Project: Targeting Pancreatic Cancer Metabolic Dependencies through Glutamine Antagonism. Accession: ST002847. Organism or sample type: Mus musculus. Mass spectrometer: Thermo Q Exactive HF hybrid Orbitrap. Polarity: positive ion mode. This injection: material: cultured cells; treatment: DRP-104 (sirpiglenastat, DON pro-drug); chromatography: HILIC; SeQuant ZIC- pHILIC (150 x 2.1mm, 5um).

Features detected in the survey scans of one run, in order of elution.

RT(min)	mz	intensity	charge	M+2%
21.12	121.893	3.8e4	-	-
21.15	146.165	5.0e4	-	-
21.15	75.100	3.7e4	-	-
21.15	111.092	3.2e4	-	-
21.19	121.890	4.0e4	-	-
21.23	212.034	5.8e4	-	-
21.26	212.040	5.7e4	-	-
21.35	121.890	4.0e4	-	-
21.37	212.150	7.3e4	-	-
21.37	139.123	3.6e4	-	-
21.51	103.956	1.1e5	-	-
21.55	97.992	4.8e4	-	-
21.58	212.040	6.8e4	-	-
21.60	212.152	7.1e4	-	-
21.73	252.048	4.4e4	-	-
21.85	212.040	6.2e4	-	-
21.85	121.890	3.5e4	-	-
21.87	212.034	6.7e4	-	-
21.93	103.956	1.1e5	-	-
21.93	212.150	5.8e4	-	-
22.14	103.956	1.1e5	-	-
22.16	217.107	3.4e4	-	-
22.21	212.149	5.3e4	-	-
22.23	212.039	6.8e4	-	-
22.28	193.095	7.6e4	-	-
22.28	251.054	5.8e4	-	-
22.28	121.891	3.2e4	-	-
22.32	212.151	7.4e4	-	-
22.32	252.048	4.7e4	-	-
22.34	212.040	6.0e4	-	-
22.43	103.956	1.1e5	-	-
22.57	121.889	3.8e4	-	-
22.59	121.966	1.6e5	-	-
22.63	103.956	9.4e4	-	-
22.73	212.034	6.9e4	-	-
22.75	121.888	3.9e4	-	-
22.82	212.151	7.7e4	-	-
22.82	252.048	4.0e4	-	-
22.82	374.902	4.0e4	-	-
22.84	103.956	1.1e5	-	-
22.89	212.041	5.1e4	-	-
22.91	121.889	3.8e4	-	-
22.93	212.038	7.2e4	-	-
22.93	252.048	4.8e4	-	-
23.04	88.076	1.9e5	-	-
23.13	252.048	4.3e4	-	-
23.13	121.890	3.6e4	-	-
23.22	212.151	7.2e4	-	-
23.29	121.892	3.7e4	-	-
23.33	212.040	7.1e4	-	-
23.38	143.040	1.1e5	-	-
23.38	212.151	8.2e4	-	-
23.40	103.956	1.0e5	-	-
23.47	252.048	4.7e4	-	-
23.54	212.039	6.7e4	-	-
23.56	445.163	7.2e4	-	-
23.61	144.928	2.1e5	-	-
23.63	252.048	3.6e4	-	-
23.65	121.889	3.9e4	-	-
23.81	103.956	1.2e5	-	-
23.83	217.107	3.7e4	-	-
23.88	202.921	3.7e4	-	-
23.90	186.912	1.5e5	-	-
23.92	121.889	3.7e4	-	-
24.01	103.956	1.1e5	-	-
24.01	212.152	6.1e4	-	-
24.04	266.896	5.4e4	-	-
24.04	121.890	3.8e4	-	-
24.11	226.904	1.0e5	-	-
24.13	136.062	7.7e4	-	-
24.13	105.103	3.4e4	-	-
24.15	212.040	6.3e4	-	-
24.22	121.893	3.7e4	-	-
24.31	116.082	5.0e4	-	-
24.33	130.967	8.1e4	-	-
24.41	128.980	1.2e5	-	-
24.41	139.123	5.8e4	-	-
24.46	228.006	3.3e4	-	-
24.48	128.900	1.2e5	-	-
24.48	123.964	6.6e4	-	-
24.48	168.970	4.9e4	-	-
24.48	102.128	3.6e4	-	-
24.48	266.172	3.2e4	-	-
24.48	111.092	3.2e4	-	-
24.51	140.971	5.8e4	-	-
24.51	208.001	5.0e4	-	-
24.51	77.986	4.7e4	-	-
24.51	180.964	3.7e4	-	-
24.51	236.081	3.3e4	-	-
24.55	121.889	2.6e5	-	-
24.55	77.999	2.1e5	-	-
24.55	121.867	2.0e5	-	-
24.55	78.009	1.6e5	-	-
24.55	103.956	1.4e5	-	-
24.55	78.031	1.0e5	-	-
24.55	129.273	1.0e5	-	-
24.55	78.020	1.0e5	-	-
24.55	216.066	4.4e4	-	-
24.58	188.176	6.9e4	-	-
24.58	84.964	5.9e4	-	-
